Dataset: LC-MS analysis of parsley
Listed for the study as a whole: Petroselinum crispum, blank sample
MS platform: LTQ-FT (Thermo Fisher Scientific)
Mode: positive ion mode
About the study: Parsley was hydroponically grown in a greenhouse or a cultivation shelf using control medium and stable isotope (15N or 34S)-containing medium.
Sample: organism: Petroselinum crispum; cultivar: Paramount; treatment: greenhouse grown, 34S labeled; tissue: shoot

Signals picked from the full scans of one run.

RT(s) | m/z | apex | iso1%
2923 | 552.5363 | 3.0e4 | -
2923 | 507.1872 | 2.4e4 | -
2925 | 434.2029 | 7.3e4 | -
2925 | 581.6051 | 4.3e4 | -
2925 | 650.0268 | 4.0e4 | -
2927 | 535.1096 | 5.9e4 | 22
2927 | 1381.2810 | 2.8e4 | -
2927 | 510.2555 | 2.4e4 | -
2928 | 526.2255 | 4.5e4 | -
2930 | 399.1656 | 5.8e4 | -
2930 | 754.4822 | 5.6e4 | 36
2930 | 526.1988 | 3.0e4 | -
2933 | 721.1994 | 3.3e4 | 30
2933 | 557.1515 | 3.0e4 | -
2936 | 463.1245 | 7.7e4 | 24
2936 | 136.2367 | 2.5e4 | -
2938 | 417.1764 | 8.5e4 | 16
2938 | 399.1657 | 5.2e4 | 22
2938 | 581.6148 | 3.7e4 | -
2938 | 736.7087 | 2.8e4 | -
2940 | 492.2452 | 2.9e4 | 28
2940 | 183.0864 | 2.8e4 | -
2942 | 644.3507 | 5.6e4 | 25
2942 | 435.2064 | 3.0e4 | -
2942 | 526.2446 | 2.5e4 | -
2945 | 673.3250 | 2.8e4 | 34
2945 | 564.3425 | 2.4e4 | -
2947 | 680.4271 | 3.9e4 | 35
2947 | 652.3546 | 3.0e4 | 37
2947 | 480.4850 | 2.4e4 | -
2949 | 474.2345 | 2.3e4 | -
2949 | 681.1082 | 2.3e4 | 28
2951 | 581.6078 | 5.7e4 | -
2951 | 526.2178 | 5.3e4 | -
2951 | 518.2246 | 5.1e4 | 31
2951 | 650.0273 | 4.9e4 | -
2951 | 480.4608 | 4.0e4 | -
2951 | 136.2366 | 3.8e4 | -
2951 | 690.6565 | 3.7e4 | -
2951 | 391.2849 | 2.5e4 | -
2951 | 850.0363 | 2.3e4 | -
2952 | 1361.2376 | 6.3e4 | 66
2952 | 526.2313 | 4.8e4 | -
2952 | 613.9332 | 4.5e4 | -
2952 | 552.5440 | 3.8e4 | -
2952 | 690.6720 | 3.6e4 | -
2952 | 442.0348 | 2.3e4 | -
2954 | 1381.2770 | 3.1e4 | -
2956 | 526.2245 | 4.7e4 | -
2956 | 650.0376 | 4.5e4 | -
2956 | 736.7176 | 3.2e4 | -
2956 | 552.5357 | 3.2e4 | -
2956 | 1381.3031 | 3.1e4 | -
2956 | 549.1251 | 2.8e4 | -
2956 | 1105.0585 | 2.5e4 | -
2958 | 581.6229 | 5.4e4 | -
2958 | 393.1185 | 5.1e4 | -
2958 | 650.0491 | 4.8e4 | -
2958 | 613.9364 | 3.4e4 | -
2958 | 480.4770 | 3.0e4 | -
2958 | 798.5089 | 2.7e4 | 39
2958 | 565.1205 | 2.5e4 | -
2960 | 480.4680 | 3.7e4 | -
2960 | 466.2652 | 3.2e4 | -
2960 | 451.1219 | 2.7e4 | -
2960 | 552.5281 | 2.4e4 | -
2960 | 1363.2455 | 2.3e4 | -
2962 | 474.1979 | 5.6e4 | 21
2962 | 679.2562 | 4.3e4 | 52
2962 | 613.9246 | 4.1e4 | -
2962 | 1105.0349 | 2.7e4 | -
2964 | 393.1185 | 9.9e4 | 28
2964 | 523.3491 | 5.6e4 | 32
2964 | 700.2111 | 2.9e4 | -
2964 | 467.0960 | 2.8e4 | -
2964 | 446.1474 | 2.7e4 | -
2965 | 581.6443 | 4.2e4 | -
2965 | 677.1946 | 3.8e4 | 22
2965 | 736.7445 | 2.5e4 | -
2965 | 857.2744 | 2.2e4 | 57
2967 | 874.3008 | 1.1e5 | 38
2967 | 464.2500 | 4.4e4 | 25
2967 | 724.3575 | 4.1e4 | 33
2967 | 526.2525 | 3.7e4 | -
2967 | 642.2198 | 3.5e4 | 29
2967 | 679.3192 | 3.0e4 | 35
2967 | 488.1772 | 2.9e4 | 34
2969 | 526.2373 | 4.4e4 | -
2969 | 736.7259 | 3.0e4 | -
2969 | 651.1170 | 2.5e4 | -
2971 | 581.6294 | 4.8e4 | -
2971 | 690.6795 | 3.5e4 | -
2971 | 480.4793 | 3.1e4 | -
2971 | 552.5491 | 2.9e4 | -
2971 | 521.3331 | 2.6e4 | -
2973 | 538.3597 | 3.2e4 | 34
2973 | 510.2556 | 2.8e4 | -
2975 | 661.3846 | 7.4e4 | -
2975 | 331.1952 | 2.4e4 | -
2977 | 581.6043 | 3.8e4 | -
2977 | 650.0258 | 3.6e4 | -
2978 | 823.2325 | 2.3e4 | 43
2980 | 662.3881 | 2.5e4 | -
2982 | 1417.3231 | 1.1e5 | 64
2982 | 581.5945 | 3.3e4 | -
2982 | 650.0149 | 3.2e4 | -
2982 | 613.9051 | 3.1e4 | -
2982 | 526.2070 | 3.0e4 | -
2982 | 608.3686 | 2.5e4 | 34
2982 | 690.6413 | 2.5e4 | -
2984 | 677.2836 | 5.4e4 | 42
2986 | 581.5801 | 3.8e4 | -
2986 | 526.1927 | 3.7e4 | -
2986 | 649.9989 | 3.4e4 | -
2986 | 613.8889 | 3.2e4 | -
2986 | 1165.2923 | 3.2e4 | 48
2986 | 480.4381 | 2.6e4 | -
2986 | 425.0932 | 2.3e4 | -
2990 | 737.1811 | 7.4e4 | 34
2992 | 1301.3103 | 8.2e4 | 56
2992 | 584.2562 | 3.5e4 | 30
2992 | 581.6102 | 3.5e4 | -
2992 | 526.2203 | 3.3e4 | -
2992 | 613.9208 | 2.9e4 | -
2992 | 480.4632 | 2.4e4 | -
2994 | 607.1672 | 5.8e4 | 33
2994 | 530.1878 | 5.0e4 | 23
2996 | 440.2498 | 4.1e4 | 19
2996 | 581.6201 | 3.4e4 | -
2996 | 526.2283 | 3.2e4 | -
2996 | 650.0439 | 3.1e4 | -
2996 | 613.9335 | 2.7e4 | -
2996 | 513.1613 | 2.4e4 | -
2998 | 545.2029 | 5.1e4 | 27
2998 | 995.3068 | 3.4e4 | 36
2998 | 613.8974 | 2.6e4 | -
2998 | 665.1880 | 2.6e4 | 31
2998 | 510.2554 | 2.5e4 | -
2998 | 476.2498 | 2.3e4 | 22
3002 | 654.2986 | 2.7e4 | 34
3003 | 361.7216 | 5.7e4 | 33
3003 | 705.4108 | 3.1e4 | 39
3003 | 353.2083 | 3.1e4 | 46
3003 | 650.0230 | 2.8e4 | -
3005 | 379.2402 | 3.7e4 | 25
3005 | 526.2123 | 3.5e4 | -
3007 | 504.3388 | 3.4e4 | -
3007 | 609.3492 | 3.0e4 | 38
3009 | 565.1564 | 3.3e4 | 28
3009 | 613.9113 | 2.7e4 | -
3011 | 449.2388 | 8.0e4 | 19
3011 | 317.1961 | 3.4e4 | 15
3011 | 914.4982 | 2.9e4 | 52
3011 | 690.6417 | 2.5e4 | -
3013 | 486.2553 | 5.6e4 | 19
3013 | 464.2497 | 4.0e4 | 25
3013 | 391.2847 | 2.3e4 | -
3015 | 730.3511 | 1.1e5 | 35
3015 | 538.3593 | 3.3e4 | 27
3015 | 521.3330 | 3.0e4 | 29
3015 | 535.1091 | 2.6e4 | 29
3017 | 462.2340 | 9.5e4 | 21
3017 | 474.1614 | 2.9e4 | 20
3020 | 607.1669 | 3.9e4 | 35
3020 | 683.3863 | 3.1e4 | 34
3020 | 690.6496 | 2.4e4 | -
3022 | 553.1560 | 3.3e4 | 33
3024 | 581.5930 | 3.8e4 | -
3024 | 526.2069 | 3.7e4 | -
3024 | 650.0137 | 3.3e4 | -
3024 | 613.9026 | 2.9e4 | -
3024 | 480.4484 | 2.7e4 | -
3024 | 519.0829 | 2.7e4 | -
3024 | 552.5141 | 2.3e4 | -
3026 | 425.0930 | 2.7e4 | 20
3026 | 375.2209 | 2.4e4 | 25
3028 | 1169.2653 | 8.6e4 | 59
3028 | 401.2534 | 4.6e4 | 27
3028 | 613.9231 | 3.0e4 | -
3028 | 510.2552 | 2.6e4 | -
3030 | 383.7347 | 4.8e4 | 30
3030 | 436.2183 | 4.5e4 | 21
3030 | 526.2325 | 4.0e4 | -
3030 | 526.2262 | 4.0e4 | -
3030 | 581.6189 | 3.8e4 | -
3030 | 483.1869 | 3.3e4 | 39
3030 | 650.0331 | 3.3e4 | -
3030 | 500.2133 | 2.5e4 | 21
3032 | 650.0429 | 3.7e4 | -
3032 | 613.9311 | 3.3e4 | -
3032 | 440.2495 | 2.9e4 | -
3032 | 480.4730 | 2.7e4 | -
3032 | 690.6650 | 2.5e4 | -
3032 | 736.7052 | 2.4e4 | -
3035 | 526.2171 | 3.7e4 | -
3037 | 1285.2770 | 4.4e4 | 56
3037 | 526.2456 | 3.5e4 | -
3037 | 613.9393 | 2.9e4 | -
3037 | 650.0671 | 2.8e4 | -
3037 | 613.9518 | 2.5e4 | -
3039 | 581.6268 | 3.9e4 | -
3039 | 650.0515 | 3.5e4 | -
3039 | 736.7215 | 2.5e4 | -
3039 | 552.5449 | 2.4e4 | -
3043 | 459.2231 | 4.1e4 | 23
3043 | 594.1830 | 3.5e4 | 31
3043 | 581.6166 | 3.1e4 | -
3046 | 548.3650 | 5.6e4 | 30
3046 | 559.1455 | 3.5e4 | 29
3046 | 534.2189 | 3.1e4 | 19
3048 | 707.2200 | 2.5e4 | 37
3048 | 581.5953 | 2.2e4 | -
3050 | 745.0955 | 7.0e4 | 28
3050 | 650.0241 | 2.4e4 | -
3052 | 572.2559 | 7.1e4 | 23
3052 | 828.5000 | 5.7e4 | 38
3052 | 423.2665 | 5.2e4 | 28
3052 | 476.1768 | 4.5e4 | 21
3052 | 565.1562 | 2.7e4 | 26
3052 | 405.7479 | 2.7e4 | 47
3054 | 711.1932 | 1.0e5 | 37
3054 | 565.1198 | 2.5e4 | -
3054 | 474.1610 | 2.3e4 | -
3058 | 462.2339 | 9.9e4 | 19
3058 | 464.2496 | 3.5e4 | 20
3062 | 521.1207 | 3.2e4 | -
3064 | 1037.2223 | 6.8e4 | 46
3064 | 525.1975 | 4.8e4 | -
3064 | 442.2651 | 2.7e4 | 27
3070 | 654.2978 | 8.1e4 | 29
3070 | 526.1920 | 2.7e4 | -
3070 | 649.9970 | 2.5e4 | -
3070 | 613.8923 | 2.4e4 | -
3070 | 549.0936 | 2.4e4 | -
3072 | 696.2149 | 8.5e4 | 30
3072 | 483.1351 | 4.0e4 | 18
3072 | 581.5816 | 2.8e4 | -
3072 | 454.2651 | 2.3e4 | 21
3074 | 526.2000 | 2.9e4 | -
3074 | 445.2796 | 2.6e4 | 36
3074 | 650.0082 | 2.5e4 | -
3074 | 872.5264 | 2.4e4 | 48
3076 | 693.2781 | 3.2e4 | 37
3076 | 763.2456 | 2.7e4 | 47
3078 | 592.3911 | 6.3e4 | 29
3080 | 818.2151 | 9.9e4 | 33
3080 | 565.1197 | 2.7e4 | 27
3082 | 693.1675 | 3.5e4 | 36
3082 | 526.2330 | 2.5e4 | -
3082 | 183.0863 | 2.4e4 | -
3084 | 1301.3085 | 6.0e4 | -
3084 | 1199.2769 | 5.9e4 | 62
3086 | 596.2559 | 4.7e4 | 31
3088 | 442.2651 | 3.9e4 | 23
3088 | 1099.2505 | 3.2e4 | 28
3089 | 468.2135 | 3.2e4 | 25
3089 | 581.6060 | 2.6e4 | -
3089 | 526.2159 | 2.4e4 | -
3089 | 650.0276 | 2.4e4 | -
3093 | 526.2100 | 2.4e4 | -
3095 | 779.2044 | 8.3e4 | 41
3095 | 593.2086 | 8.0e4 | 26
3095 | 1301.3084 | 3.7e4 | -
3095 | 750.0740 | 3.7e4 | -
3095 | 611.2192 | 3.3e4 | 23
3095 | 575.1978 | 3.1e4 | 27
3095 | 557.1872 | 2.3e4 | 27
3097 | 745.0950 | 6.9e4 | 32
3099 | 696.2146 | 6.8e4 | 32
3099 | 526.2190 | 2.4e4 | -
3101 | 851.2616 | 3.0e4 | 40
3106 | 443.1550 | 5.8e4 | 21
3108 | 425.1444 | 6.0e4 | 19
3108 | 618.2397 | 3.9e4 | 27
3111 | 476.1764 | 8.4e4 | 19
3111 | 636.4173 | 6.2e4 | 32
3117 | 592.3912 | 3.6e4 | -
3117 | 695.2937 | 2.2e4 | 37
3124 | 745.0952 | 7.8e4 | 30
3124 | 750.0743 | 3.7e4 | 34
3126 | 631.2034 | 7.6e4 | 37
3126 | 666.2405 | 2.8e4 | 43
3128 | 512.2708 | 3.1e4 | 24
3129 | 914.4978 | 5.7e4 | 41
3129 | 1357.3725 | 2.5e4 | 65
3131 | 693.1442 | 2.9e4 | 31
3131 | 1299.3299 | 2.7e4 | 77
3131 | 581.5703 | 2.6e4 | -
3133 | 581.5787 | 2.3e4 | -
3135 | 890.4986 | 2.7e4 | 48
3135 | 596.2561 | 2.4e4 | 29
3139 | 671.1620 | 2.7e4 | 35
3139 | 649.9845 | 2.4e4 | -
3139 | 526.1794 | 2.4e4 | -
3139 | 581.5629 | 2.3e4 | -
3141 | 680.4438 | 4.1e4 | 29
3141 | 460.1818 | 3.3e4 | -
3141 | 1045.2485 | 2.4e4 | 56
3147 | 636.4176 | 4.5e4 | 33
3149 | 581.6152 | 2.3e4 | -
3158 | 821.2295 | 3.8e4 | 43
3158 | 559.1451 | 3.3e4 | 27
3158 | 902.2733 | 3.0e4 | 42
3162 | 531.2539 | 5.1e4 | 26
3162 | 1077.2532 | 3.4e4 | 60
3162 | 529.2583 | 2.9e4 | 35
3164 | 665.1721 | 4.2e4 | 30
3166 | 637.1770 | 4.3e4 | 30
3166 | 724.4695 | 2.7e4 | -
3166 | 446.1659 | 2.5e4 | 21
3170 | 793.2193 | 7.9e4 | 36
3173 | 680.4432 | 4.2e4 | 40
3173 | 540.2079 | 3.0e4 | 23
3177 | 641.1508 | 5.9e4 | 30
3181 | 535.1912 | 1.1e5 | 25
3181 | 533.1955 | 6.9e4 | 25
3181 | 781.2195 | 5.6e4 | 45
3181 | 723.1772 | 4.7e4 | 36
3190 | 849.2450 | 1.1e5 | 38
3190 | 637.1767 | 9.6e4 | 29
3194 | 783.2353 | 4.4e4 | 32
3199 | 444.1500 | 7.5e4 | 21
3199 | 724.4694 | 3.4e4 | 40
3199 | 605.1143 | 3.2e4 | 28
3201 | 633.2562 | 2.7e4 | 37
3205 | 451.2902 | 4.1e4 | 24
3205 | 468.3169 | 2.8e4 | 21
3214 | 851.2614 | 3.3e4 | 40
3231 | 442.2648 | 4.9e4 | 20
3236 | 479.1551 | 3.8e4 | 24
3238 | 415.2777 | 2.5e4 | 31
3242 | 556.2028 | 3.5e4 | 26
3244 | 834.3188 | 2.7e4 | 46
3247 | 865.3498 | 6.1e4 | 40
3247 | 805.2195 | 4.6e4 | 38
3247 | 391.2845 | 2.3e4 | -
3251 | 879.2926 | 2.7e4 | 37
3253 | 672.1930 | 7.3e4 | 38
3253 | 797.1935 | 5.7e4 | 42
3253 | 619.2768 | 3.1e4 | 34
3255 | 655.1468 | 2.7e4 | 36
3258 | 437.2909 | 2.5e4 | 33
3264 | 707.1826 | 2.4e4 | 41
3267 | 595.1453 | 6.9e4 | 31
3267 | 598.2713 | 3.9e4 | 23
3267 | 1100.3521 | 3.0e4 | -
3269 | 635.1975 | 1.1e5 | 27
3273 | 801.2246 | 5.4e4 | 46
3276 | 1099.6012 | 2.6e4 | 136
3276 | 459.3040 | 2.5e4 | 42
3278 | 1099.8513 | 3.8e4 | 31
3282 | 665.1720 | 3.0e4 | 38
3284 | 550.3227 | 4.6e4 | 27
3289 | 526.2289 | 1.0e5 | 24
3289 | 509.2022 | 6.4e4 | 23
3289 | 951.3510 | 4.5e4 | 42
3289 | 602.2917 | 2.9e4 | 17
3297 | 685.1771 | 9.0e4 | 33
3297 | 554.3176 | 4.9e4 | 29
3299 | 537.2911 | 5.5e4 | 28
3302 | 309.0969 | 1.2e5 | 13
3302 | 837.2459 | 3.3e4 | 41
3306 | 1083.4284 | 1.1e5 | 60
3310 | 619.2762 | 6.3e4 | 34
3321 | 563.1396 | 5.8e4 | 27
3326 | 807.2346 | 5.6e4 | -
3328 | 1005.2670 | 3.7e4 | 53
3328 | 183.0863 | 2.3e4 | -
3337 | 951.3512 | 1.1e5 | 48
3337 | 797.1937 | 2.4e4 | 39
3339 | 747.2512 | 9.2e4 | 38
3339 | 581.6091 | 2.5e4 | -
3339 | 526.2192 | 2.3e4 | -
3343 | 471.1502 | 8.2e4 | 20
3345 | 1175.3290 | 1.1e5 | 67
3345 | 617.1704 | 3.5e4 | 39
3345 | 526.2359 | 3.0e4 | -
3347 | 1011.2807 | 3.6e4 | 45
3347 | 581.6247 | 2.8e4 | -
3347 | 650.0516 | 2.7e4 | -
3347 | 613.9343 | 2.4e4 | -
3347 | 847.2322 | 2.4e4 | 50
3349 | 413.1083 | 1.1e5 | -
3349 | 578.1784 | 6.1e4 | -
3349 | 789.1897 | 5.2e4 | 38
3349 | 953.2382 | 4.8e4 | 50
3349 | 581.6144 | 3.5e4 | -
3349 | 526.2245 | 3.3e4 | -
3351 | 576.1571 | 6.1e4 | 35
3351 | 581.1275 | 3.0e4 | 95
3351 | 613.9461 | 2.5e4 | -
3353 | 559.1319 | 9.9e4 | 30
3353 | 745.0955 | 7.5e4 | 30
3353 | 612.0573 | 4.2e4 | -
3353 | 750.0748 | 3.2e4 | -
3353 | 586.1052 | 2.9e4 | 49
3353 | 1262.2088 | 2.4e4 | -
3355 | 561.1606 | 3.6e4 | 34
3355 | 613.9248 | 2.7e4 | -
3355 | 654.0918 | 2.6e4 | 28
